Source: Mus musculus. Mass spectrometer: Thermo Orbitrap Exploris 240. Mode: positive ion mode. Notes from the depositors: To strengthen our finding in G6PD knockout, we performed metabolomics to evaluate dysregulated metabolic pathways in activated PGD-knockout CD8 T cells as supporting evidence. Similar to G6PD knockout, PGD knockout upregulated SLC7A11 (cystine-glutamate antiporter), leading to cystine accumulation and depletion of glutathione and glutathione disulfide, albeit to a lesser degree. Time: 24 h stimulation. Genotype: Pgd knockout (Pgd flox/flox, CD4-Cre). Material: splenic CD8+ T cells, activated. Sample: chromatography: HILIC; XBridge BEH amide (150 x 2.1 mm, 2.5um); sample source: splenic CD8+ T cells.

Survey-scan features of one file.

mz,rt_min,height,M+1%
352.197,2.76,8.7e4,-
184.169,2.76,8.6e4,-
371.049,2.76,8.3e4,-
186.009,2.76,8.1e4,-
292.211,2.76,7.8e4,-
316.285,2.76,7.5e4,-
226.123,2.76,7.4e4,-
308.186,2.76,7.2e4,-
304.176,2.76,6.7e4,-
284.185,2.76,5.9e4,-
408.232,2.78,6.7e5,-
202.090,2.78,3.4e5,-
159.047,2.78,3.1e5,-
977.325,2.78,2.8e5,56
682.487,2.78,2.8e5,-
812.544,2.78,2.3e5,-
174.058,2.78,1.6e5,-
723.332,2.78,1.3e5,-
150.091,2.78,1.1e5,-
140.107,2.78,9.9e4,-
486.363,2.78,9.7e4,-
172.097,2.78,9.7e4,-
135.101,2.78,9.4e4,-
228.159,2.78,7.5e4,-
214.144,2.78,6.0e4,-
796.543,2.80,4.9e5,-
778.576,2.80,3.6e5,47
281.138,2.80,2.8e5,-
788.523,2.80,2.7e5,-
701.232,2.80,1.4e5,-
155.107,2.80,1.4e5,-
142.123,2.80,1.4e5,-
809.520,2.80,1.0e5,-
185.128,2.81,7.0e5,-
136.076,2.81,3.1e5,-
876.561,2.81,2.9e5,-
159.092,2.81,2.9e5,-
840.571,2.81,2.8e5,-
738.508,2.81,2.8e5,42
510.137,2.81,2.0e5,-
251.185,2.81,1.8e5,-
128.107,2.81,1.2e5,-
353.117,2.83,6.1e5,-
307.111,2.83,3.7e5,-
191.081,2.83,3.6e5,-
226.180,2.83,2.7e5,-
244.191,2.83,2.6e5,-
218.175,2.83,1.9e5,-
546.356,2.84,7.0e5,30
570.356,2.84,6.7e5,30
327.337,2.84,6.7e5,-
820.586,2.84,5.8e5,49
520.341,2.84,5.6e5,32
744.591,2.84,5.1e5,43
818.607,2.84,5.0e5,62
494.325,2.84,4.8e5,32
692.524,2.84,4.7e5,-
538.388,2.84,4.7e5,-
568.340,2.84,4.6e5,-
299.306,2.84,4.5e5,-
343.296,2.84,4.5e5,-
675.545,2.84,4.4e5,43
790.576,2.84,4.3e5,46
400.342,2.84,4.1e5,-
482.361,2.84,4.1e5,27
548.372,2.84,3.9e5,-
718.575,2.84,3.8e5,50
740.559,2.84,3.7e5,49
820.622,2.84,3.5e5,56
880.587,2.84,3.5e5,58
454.293,2.84,3.4e5,-
879.307,2.84,3.3e5,41
910.634,2.84,3.3e5,65
506.361,2.84,3.2e5,-
227.658,2.84,3.2e5,-
728.524,2.84,3.1e5,47
426.358,2.84,3.0e5,-
298.347,2.84,2.9e5,-
716.524,2.84,2.8e5,40
914.665,2.84,2.7e5,70
862.280,2.84,2.6e5,-
552.404,2.84,2.5e5,-
163.075,2.84,2.5e5,-
177.102,2.84,2.5e5,-
466.330,2.84,2.4e5,-
510.392,2.84,2.4e5,-
371.327,2.84,2.4e5,-
912.649,2.84,2.3e5,62
689.560,2.84,2.3e5,-
480.309,2.84,2.3e5,-
508.341,2.84,2.3e5,-
818.570,2.84,2.3e5,54
300.290,2.84,2.2e5,-
700.574,2.84,2.1e5,-
826.597,2.84,2.1e5,-
428.374,2.84,2.0e5,-
536.372,2.84,2.0e5,-
784.535,2.84,1.9e5,-
878.571,2.84,1.8e5,-
764.558,2.84,1.7e5,-
